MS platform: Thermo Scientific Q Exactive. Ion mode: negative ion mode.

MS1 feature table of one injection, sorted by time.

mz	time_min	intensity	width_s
241.057	2.52	1.2e6	6
159.103	2.52	7.1e5	9
511.328	2.52	6.9e5	4
240.059	2.53	1.7e6	6
416.994	2.53	1.6e6	5
385.260	2.53	1.5e6	18
497.277	2.53	1.3e6	5
669.164	2.53	1.2e6	5
359.245	2.53	9.7e5	13
503.287	2.53	9.3e5	13
401.146	2.53	8.5e5	3
381.229	2.53	7.8e5	15
267.160	2.53	7.7e5	14
485.204	2.53	7.7e5	3
149.061	2.53	6.9e5	2
421.226	2.53	6.8e5	4
287.078	2.53	6.6e5	4
695.566	2.53	1.7e6	4
471.260	2.53	1.6e6	13
455.302	2.53	1.5e6	9
415.307	2.53	1.5e6	8
333.091	2.53	1.4e6	5
496.274	2.53	1.4e6	4
301.093	2.53	1.3e6	24
455.230	2.53	1.3e6	14
485.277	2.53	1.3e6	10
117.019	2.53	1.2e6	8
469.280	2.53	1.1e6	9
471.297	2.53	1.1e6	12
457.318	2.53	1.1e6	8
367.212	2.53	1.1e6	13
411.275	2.53	1.1e6	10
265.148	2.53	1.0e6	5
339.200	2.53	9.7e5	6
469.209	2.53	9.4e5	12
315.218	2.53	9.3e5	5
372.276	2.53	9.1e5	5
389.883	2.53	9.0e5	4
337.130	2.53	9.0e5	13
387.275	2.53	9.0e5	8
511.255	2.53	8.8e5	8
513.343	2.53	8.2e5	6
529.302	2.53	8.1e5	9
499.219	2.53	7.8e5	2
527.323	2.53	7.8e5	6
351.145	2.53	7.7e5	4
395.172	2.53	7.7e5	12
330.274	2.53	7.1e5	4
401.292	2.54	1.7e6	7
471.223	2.54	1.7e6	13
262.621	2.54	1.5e6	4
531.274	2.54	1.4e6	6
511.305	2.54	1.3e6	2
469.317	2.54	1.2e6	9
313.094	2.54	1.1e6	11
485.312	2.54	1.1e6	9
441.176	2.54	9.2e5	12
668.537	2.54	8.7e5	3
769.504	2.54	8.6e5	4
453.213	2.54	7.6e5	6
527.251	2.54	7.3e5	8
414.258	2.54	6.0e5	3
529.339	2.54	5.8e5	4
485.239	2.54	1.2e6	12
455.266	2.54	1.1e6	12
557.443	2.54	1.1e6	4
284.122	2.54	1.0e6	10
369.120	2.54	9.3e5	3
439.197	2.54	8.1e5	9
314.243	2.54	7.5e5	2
253.072	2.54	6.2e5	4
573.292	2.54	5.9e5	4
429.249	2.55	1.7e6	14
353.162	2.55	1.6e6	15
585.511	2.55	1.3e6	9
425.219	2.55	1.3e6	8
519.282	2.55	1.3e6	9
501.235	2.55	1.0e6	13
323.114	2.55	9.4e5	8
483.224	2.55	9.0e5	11
402.222	2.55	9.0e5	10
425.254	2.55	9.0e5	11
395.208	2.55	8.4e5	4
545.260	2.55	8.4e5	2
343.104	2.55	7.2e5	4
269.067	2.55	6.6e5	17
441.250	2.55	1.7e6	10
429.286	2.55	1.6e6	8
371.282	2.55	1.6e6	6
415.270	2.55	1.2e6	11
499.255	2.55	1.1e6	12
411.165	2.55	1.1e6	15
455.193	2.55	1.1e6	11
547.276	2.55	1.0e6	7
136.991	2.55	9.6e5	7
353.125	2.55	9.6e5	12
431.265	2.55	8.5e5	9
427.162	2.55	8.1e5	9
331.104	2.55	6.4e5	2
321.172	2.55	6.1e5	2
529.266	2.56	1.0e6	13
353.198	2.56	1.0e6	18
126.905	2.56	8.9e5	13
115.921	2.56	8.1e5	6
277.108	2.56	7.1e5	6
453.250	2.56	7.0e5	8
429.177	2.56	1.6e6	12
501.308	2.56	9.2e5	11
445.281	2.56	9.2e5	12
381.156	2.56	7.2e5	9
245.067	2.57	1.5e6	16
469.245	2.57	1.1e6	13
279.124	2.57	1.6e6	8
191.108	2.57	1.5e6	6
311.187	2.57	1.5e6	14
429.195	2.57	1.4e6	8
401.255	2.57	1.3e6	13
174.049	2.57	1.1e6	9
497.312	2.57	9.4e5	8
543.281	2.57	8.6e5	4
487.291	2.57	8.5e5	9
309.101	2.57	7.9e5	4
383.136	2.57	7.6e5	10
398.191	2.57	5.9e5	4
272.123	2.57	5.9e5	3
325.130	2.58	1.6e6	12
432.305	2.58	1.6e6	5
415.162	2.58	1.1e6	13
571.459	2.58	1.1e6	5
243.197	2.58	1.0e6	5
425.183	2.58	9.0e5	9
485.204	2.58	7.9e5	3
386.192	2.58	7.5e5	8
515.322	2.58	6.5e5	3
256.164	2.58	6.2e5	2
515.250	2.58	9.4e5	13
193.087	2.58	6.3e5	8
557.296	2.58	5.8e5	3
533.261	2.58	5.6e5	3
443.265	2.59	1.5e6	13
501.270	2.59	1.3e6	13
265.108	2.59	9.0e5	8
533.297	2.59	6.4e5	7
467.229	2.59	6.0e5	4
229.072	2.59	1.5e6	21
315.254	2.59	1.5e6	9
441.213	2.59	1.3e6	13
367.177	2.59	1.2e6	14
413.197	2.59	1.1e6	6
517.267	2.59	1.0e6	14
461.204	2.59	9.9e5	14
416.999	2.59	9.4e5	3
390.001	2.59	7.9e5	2
527.286	2.59	7.8e5	9
545.297	2.59	7.4e5	7
531.246	2.59	7.1e5	4
443.301	2.59	6.6e5	3
505.229	2.59	5.5e5	2
417.177	2.60	1.7e6	12
258.107	2.60	1.7e6	8
489.235	2.60	1.6e6	13
443.193	2.60	1.6e6	11
457.209	2.60	1.4e6	12
323.151	2.60	1.3e6	14
367.140	2.60	9.9e5	12
357.119	2.60	9.0e5	10
260.122	2.60	8.4e5	9
351.145	2.60	8.3e5	7
346.160	2.60	7.4e5	8
223.134	2.60	7.4e5	6
499.219	2.60	6.2e5	6
325.239	2.60	5.7e5	5
345.228	2.60	1.6e6	9
390.047	2.60	1.5e6	4
337.167	2.60	1.1e6	12
416.238	2.60	1.0e6	9
231.992	2.60	9.1e5	7
447.188	2.60	7.2e5	7
269.213	2.60	7.2e5	5
333.229	2.61	1.3e6	5
430.217	2.61	7.4e5	6
417.050	2.61	1.6e6	3
358.196	2.61	1.2e6	11
372.175	2.61	1.0e6	10
309.135	2.61	1.0e6	12
363.204	2.61	9.9e5	9
237.077	2.61	8.8e5	8
158.061	2.61	5.3e5	5
383.172	2.62	1.7e6	14
163.077	2.62	1.4e6	10
390.186	2.62	1.0e6	8
397.151	2.62	8.6e5	11
298.138	2.62	7.5e5	5
342.164	2.62	7.2e5	5
215.129	2.62	7.2e5	14
342.273	2.62	6.3e5	4
371.135	2.62	1.6e6	9
328.258	2.62	1.4e6	7
403.270	2.62	1.3e6	8
487.219	2.62	1.0e6	13
